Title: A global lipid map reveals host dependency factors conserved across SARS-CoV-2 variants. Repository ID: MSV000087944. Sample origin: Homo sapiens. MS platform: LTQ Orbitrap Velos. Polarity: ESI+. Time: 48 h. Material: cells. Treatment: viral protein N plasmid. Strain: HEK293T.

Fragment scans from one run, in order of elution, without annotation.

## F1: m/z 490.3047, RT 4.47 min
"m/z","Height"
"177.1973","44"
"181.0914","18"
"209.1367","11"
"229.1001","9"
"235.2056","8"
"253.2245","18"
"279.2116","40"
"341.3508","23"
"357.2197","12"
"363.0601","10"
"370.9946","32"
"373.2391","32"
"373.9721","21"
"385.3019","17"
"389.4014","50"
"391.3091","22"
"400.9129","11"
"405.3154","21"
"409.0506","31"
"416.3029","61"
"417.5081","13"
"423.0388","19"
"426.5026","35"
"430.3448","8"
"431.1707","100"
"432.4778","11"
"446.0539","10"
"447.2294","9"
"449.3093","8"
"454.1442","44"
"455.4074","43"
"458.3379","28"
"473.4700","53"
"474.1147","12"
"479.1694","31"
"481.4211","30"

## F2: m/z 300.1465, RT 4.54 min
"m/z","Height"
"103.9753","1"
"108.1491","1"
"128.9113","1"
"129.9859","1"
"139.9150","1"
"141.1745","1"
"141.9464","1"
"144.0021","1"
"155.1387","1"
"157.9097","1"
"176.9319","1"
"181.7950","1"
"206.1052","1"
"218.8055","1"
"226.2454","1"
"239.2216","2"
"239.2502","6"
"251.7900","1"
"268.2650","5"
"269.2693","1"
"300.1463","100"

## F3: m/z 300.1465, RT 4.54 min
"m/z","Height"
"143.0233","4"
"161.2095","4"
"238.2493","69"
"239.2412","100"
"254.2012","9"
"258.2256","4"
"264.0353","5"
"270.9665","4"
"281.3461","5"
"282.1603","26"
"283.2557","26"

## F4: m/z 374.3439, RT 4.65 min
"m/z","Height"
"91.1049","6"
"137.1446","9"
"227.0841","5"
"257.1543","6"
"282.3256","100"
"287.3286","6"
"288.1049","7"
"289.9751","5"
"293.1312","5"
"313.3091","24"
"329.1231","7"
"333.2091","6"
"336.4122","11"
"339.2913","4"
"356.3823","35"
"357.3163","10"

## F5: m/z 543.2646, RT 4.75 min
"m/z","Height"
"184.0911","6"
"303.1839","22"
"385.3696","4"
"402.3006","13"
"444.1961","68"
"445.2383","7"
"461.3003","7"
"485.3663","5"
"509.3351","100"
"510.3468","18"
"525.5037","8"

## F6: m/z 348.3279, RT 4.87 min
"m/z","Height"
"91.1031","22"
"238.2858","12"
"256.2523","100"
"257.1143","7"
"287.1975","4"
"330.4086","17"

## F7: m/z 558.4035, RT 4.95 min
"m/z","Height"
"117.0854","10"
"178.1958","18"
"230.7968","7"
"258.2024","14"
"296.9720","14"
"302.9338","7"
"316.8685","7"
"344.3248","12"
"367.2427","10"
"388.6789","23"
"397.1828","7"
"407.2422","15"
"410.1128","12"
"414.2182","17"
"419.1170","22"
"429.8711","10"
"447.7033","18"
"457.3711","73"
"458.8483","15"
"473.0659","52"
"473.6805","10"
"476.8501","29"
"487.3624","39"
"489.4651","9"
"497.7705","8"
"499.3325","11"
"513.7237","9"
"530.2185","16"
"539.5054","61"
"540.7422","36"
"541.4722","100"
"547.3978","17"

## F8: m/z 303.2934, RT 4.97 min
"m/z","Height"
"240.2341","14"
"241.2377","31"
"242.2405","100"
"303.2924","43"

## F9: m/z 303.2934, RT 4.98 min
"m/z","Height"
"240.1873","22"
"241.2191","100"
"242.2366","67"

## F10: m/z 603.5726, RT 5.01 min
"m/z","Height"
"177.0877","4"
"205.0907","5"
"222.1002","6"
"237.2168","5"
"240.3032","6"
"247.2628","16"
"253.2699","5"
"265.2823","28"
"271.2133","6"
"287.1770","8"
"301.3155","52"
"302.2638","100"
"303.3252","23"
"308.9843","7"
"321.2091","8"
"339.2138","11"
"341.3315","9"
"343.8788","18"
"350.3771","6"
"363.3040","4"
"365.8297","6"
"393.8814","4"
"405.2872","6"
"458.8603","8"
"476.3781","6"
"511.0180","7"
"521.1053","32"
"525.2689","10"
"542.5312","6"
"559.1410","4"
"567.5801","5"
"572.9507","9"
"585.6940","10"
"586.5889","22"
"594.4581","4"

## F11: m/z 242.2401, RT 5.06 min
"m/z","Height"
"58.0011","15"
"95.0312","12"
"166.1009","23"
"182.9856","30"
"184.1447","100"
"212.2346","8"
"213.2490","18"
"214.2286","9"
"223.1985","17"

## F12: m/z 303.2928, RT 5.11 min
"m/z","Height"
"240.2335","16"
"241.2371","28"
"242.2401","100"
"303.2920","17"

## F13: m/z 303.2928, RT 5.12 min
"m/z","Height"
"240.2698","21"
"241.2574","100"
"242.2498","69"

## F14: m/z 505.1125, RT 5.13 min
"m/z","Height"
"134.1073","12"
"142.8639","4"
"181.1779","5"
"189.1717","4"
"203.0945","13"
"265.2593","6"
"266.1714","6"
"295.1934","7"
"305.0614","9"
"307.2591","5"
"322.0071","10"
"335.4037","7"
"355.3448","11"
"365.2292","8"
"371.0840","4"
"382.2675","5"
"384.3867","5"
"385.3205","9"
"387.3280","10"
"416.8215","11"
"423.2532","18"
"427.3398","11"
"431.5083","4"
"445.2303","62"
"447.2561","9"
"458.8710","10"
"460.5350","32"
"461.3122","16"
"469.4346","6"
"470.3340","6"
"479.1648","18"
"486.4178","12"
"487.3359","100"
"488.4203","49"
"490.2887","5"

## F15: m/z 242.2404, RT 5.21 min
"m/z","Height"
"105.9640","18"
"109.1338","13"
"125.8424","5"
"132.0124","13"
"137.0181","8"
"142.0504","5"
"153.1222","15"
"182.0909","14"
"184.1638","5"
"207.0687","14"
"224.1765","100"
"225.1585","34"

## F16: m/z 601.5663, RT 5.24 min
"m/z","Height"
"252.2463","6"
"301.2730","100"
"339.1227","4"
"423.4256","12"
"461.2022","12"
"473.2166","5"
"516.7878","10"
"519.0546","20"
"530.2879","4"
"540.6329","7"
"542.7389","12"
"543.4950","5"
"544.3565","4"
"574.4520","7"
"583.3181","17"
"584.4505","57"

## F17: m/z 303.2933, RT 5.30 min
"m/z","Height"
"220.9723","5"
"240.2335","16"
"241.2372","29"
"242.2402","100"
"303.2917","47"

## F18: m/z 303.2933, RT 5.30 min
"m/z","Height"
"240.1779","15"
"241.2259","35"
"242.2188","100"

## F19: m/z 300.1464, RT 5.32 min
"m/z","Height"
"101.1052","1"
"104.0458","1"
"158.1136","1"
"225.7554","1"
"242.2844","1"
"252.3085","1"
"296.1135","1"
"300.1462","100"

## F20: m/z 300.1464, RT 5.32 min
"m/z","Height"
"105.9981","4"
"109.1324","6"
"123.1348","14"
"169.1189","9"
"183.1184","4"
"188.0316","10"
"200.2054","6"
"207.1693","17"
"221.2623","6"
"225.1877","12"
"238.1758","25"
"239.2242","63"
"254.2264","23"
"257.2541","25"
"271.2786","11"
"281.2452","22"
"282.1835","94"
"283.2227","100"

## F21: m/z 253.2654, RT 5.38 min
"m/z","Height"
"58.0131","5"
"96.8605","23"
"147.1763","8"
"174.9682","21"
"178.1111","7"
"183.1712","14"
"217.2490","38"
"235.2530","100"

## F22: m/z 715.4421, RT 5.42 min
"m/z","Height"
"271.2865","33"
"291.2520","9"
"301.3035","7"
"339.3270","37"
"341.4045","13"
"369.3117","9"
"385.2609","9"
"397.3335","9"
"398.8784","19"
"405.2672","24"
"423.0865","11"
"427.1006","10"
"459.3010","63"
"462.2450","22"
"475.1702","9"
"491.3005","9"
"501.1518","8"
"505.9437","11"
"509.4590","27"
"517.9005","9"
"519.3300","26"
"540.4323","8"
"583.5266","20"
"597.4116","24"
"600.2078","8"
"633.2142","97"
"655.3453","100"
"656.7036","25"
"657.3606","67"
"671.1249","34"
"673.6324","13"
"679.4310","6"
"680.6790","10"
"695.5864","28"
"697.3139","23"
"698.2623","8"

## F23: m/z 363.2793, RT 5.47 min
"m/z","Height"
"266.2495","100"
"302.2265","49"
"327.3026","6"
"363.2752","13"

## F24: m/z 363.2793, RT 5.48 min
"m/z","Height"
"195.1778","5"
"266.2584","25"
"302.2223","100"
"327.2855","37"

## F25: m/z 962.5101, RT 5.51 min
"m/z","Height"
"369.8943","6"
"399.9782","5"
"493.1194","66"
"606.4338","53"
"628.2515","51"
"667.4709","14"
"668.3921","46"
"672.1383","41"
"689.0257","8"
"775.1465","60"
"776.4255","55"
"785.2644","71"
"819.1910","63"
"820.3350","40"
"821.3478","50"
"828.3021","46"
"846.4896","34"
"857.6035","33"
"877.4688","33"
"880.2311","97"
"901.0945","46"
"902.5316","98"
"905.4044","30"
"918.5184","100"
"931.1793","43"
"933.9176","89"
"935.6386","34"
"936.5764","74"

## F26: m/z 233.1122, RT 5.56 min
"m/z","Height"
"115.1173","15"
"144.1665","100"
"146.9165","7"
"151.1185","38"
"189.2310","16"
"191.1982","25"
"216.2616","46"

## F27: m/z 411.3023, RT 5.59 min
"m/z","Height"
"117.1047","100"
"247.2142","4"
"297.2223","5"
"328.8929","19"
"352.0097","7"
"353.2724","21"
"369.2347","10"
"372.6575","5"
"393.2439","24"

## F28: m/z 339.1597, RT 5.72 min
"m/z","Height"
"91.0549","5"
"142.9394","83"
"302.2867","9"
"303.2889","4"
"339.1594","100"

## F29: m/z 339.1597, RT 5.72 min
"m/z","Height"
"111.0632","6"
"135.0947","4"
"142.8293","79"
"161.0541","5"
"207.2393","15"
"208.2076","9"
"211.1102","6"
"239.1680","6"
"240.1581","5"
"246.2858","12"
"247.2824","16"
"254.2784","5"
"265.2846","22"
"278.3086","8"
"279.2076","14"
"281.0936","9"
"302.3222","100"
"303.3447","35"
"307.3033","6"
"321.2517","46"

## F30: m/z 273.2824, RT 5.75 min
"m/z","Height"
"241.2371","17"
"242.2401","100"
"256.2558","19"
"273.2824","83"

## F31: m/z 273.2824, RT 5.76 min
"m/z","Height"
"240.2321","7"
"241.2254","83"
"242.2212","100"
"255.2454","24"
"256.2301","32"

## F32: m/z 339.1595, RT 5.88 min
"m/z","Height"
"91.0547","8"
"142.9393","85"
"212.2380","4"
"246.1998","10"
"302.2854","7"
"339.1593","100"

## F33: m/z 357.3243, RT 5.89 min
"m/z","Height"
"115.1503","6"
"135.1367","9"
"156.9655","4"
"213.0468","4"
"230.1586","6"
"247.2814","32"
"265.2301","100"
"279.2340","7"
"283.2182","61"
"299.2582","87"
"311.2100","6"
"339.2366","82"
"348.7645","5"

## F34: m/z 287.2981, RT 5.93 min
"m/z","Height"
"240.2339","2"
"241.2371","17"
"242.2402","25"
"287.2982","100"

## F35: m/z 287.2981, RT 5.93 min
"m/z","Height"
"240.2912","16"
"241.2644","100"
"242.2347","12"

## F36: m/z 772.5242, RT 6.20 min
"m/z","Height"
"184.0840","14"
"439.2844","5"
"457.2794","8"
"465.4730","5"
"501.0764","4"
"512.1746","5"
"585.3825","5"
"666.9688","4"
"667.5717","6"
"685.3283","100"
"686.1470","6"
"687.4529","19"
"697.3908","4"
"712.2004","5"
"714.4220","12"
"750.0741","7"
"754.6782","22"
"755.5901","21"

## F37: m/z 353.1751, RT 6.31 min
"m/z","Height"
"142.9338","100"
"279.3449","8"
"281.2517","5"
"335.3644","14"

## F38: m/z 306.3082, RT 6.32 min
"m/z","Height"
"91.0835","17"
"92.0552","9"
"213.2704","100"

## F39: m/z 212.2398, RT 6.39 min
"m/z","Height"
"70.0555","5"
"72.0395","100"
"123.0750","19"
"124.1468","8"
"135.0384","5"
"136.1301","17"
"141.1330","27"
"152.1412","6"
"178.1487","7"
"179.2213","16"
"180.1695","6"
"194.1203","19"
"195.0921","39"

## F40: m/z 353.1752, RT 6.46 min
"m/z","Height"
"142.9143","100"
"207.2504","4"
"335.3870","11"
"336.3816","34"
